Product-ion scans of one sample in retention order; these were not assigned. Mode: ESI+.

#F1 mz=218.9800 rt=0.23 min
ProductMz	INTENSITY
218.9836	100
201.9737	2
200.9728	17
191.9893	1
190.9886	21
182.9617	1
172.9780	2
162.9937	3
153.0093	1
134.9987	3
84.9597	2

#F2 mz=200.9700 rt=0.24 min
ProductMz	INTENSITY
200.9728	25
191.9895	6
190.9886	100
182.9612	1
172.9780	11
163.9946	1
162.9938	24
153.0094	10
144.9832	3
141.1021	3
135.9994	1
134.9987	24
116.9881	3
102.9702	2
84.9597	11

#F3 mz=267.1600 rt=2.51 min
ProductMz	INTENSITY
204.1402	87
132.0767	100
70.0655	78

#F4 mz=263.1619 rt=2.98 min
ProductMz	INTENSITY
263.1609	46
245.1528	5
188.7988	6
121.0661	6
70.0654	100

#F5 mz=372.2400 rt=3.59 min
ProductMz	INTENSITY
372.2439	100
355.1188	41
313.1068	27
266.3215	5

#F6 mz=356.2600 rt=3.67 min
ProductMz	INTENSITY
265.1794	21
111.0806	6
74.0715	100
57.0451	5

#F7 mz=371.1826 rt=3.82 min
ProductMz	INTENSITY
371.1832	100
353.2475	21
324.2461	4
159.1164	5
86.0964	4

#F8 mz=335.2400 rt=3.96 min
ProductMz	INTENSITY
317.2264	99
311.6660	100
275.0862	49
157.1014	48
147.1164	49
113.0693	49
106.9603	43
95.0854	60
85.0287	57
81.0702	81

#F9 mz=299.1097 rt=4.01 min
ProductMz	INTENSITY
299.1092	100
211.0572	7
128.1331	5
121.1017	5
119.0853	5
91.9128	8
91.8875	5

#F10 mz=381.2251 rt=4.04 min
ProductMz	INTENSITY
363.3047	100
178.1944	59
153.0594	59
121.1019	52
98.0401	46
95.0857	47
60.0045	45

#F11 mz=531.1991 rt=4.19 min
ProductMz	INTENSITY
531.2007	13
411.2511	13
383.2042	3
223.9876	3
142.9387	100

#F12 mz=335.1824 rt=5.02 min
ProductMz	INTENSITY
335.1830	100
91.9130	3
80.0498	4

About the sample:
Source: Mus musculus
Acquired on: Q Exactive
Setting: normal light:dark cycle
Material: feces
Time: day -1
Method: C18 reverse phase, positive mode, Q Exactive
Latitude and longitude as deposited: 40.10 N, 107.25 W
Social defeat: SHC
Strain: C57BL/6N
Treatment: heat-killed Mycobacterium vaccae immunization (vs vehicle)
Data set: ONR Primary - Stool
Tags: GNPS, stool, sleep, metabolomics
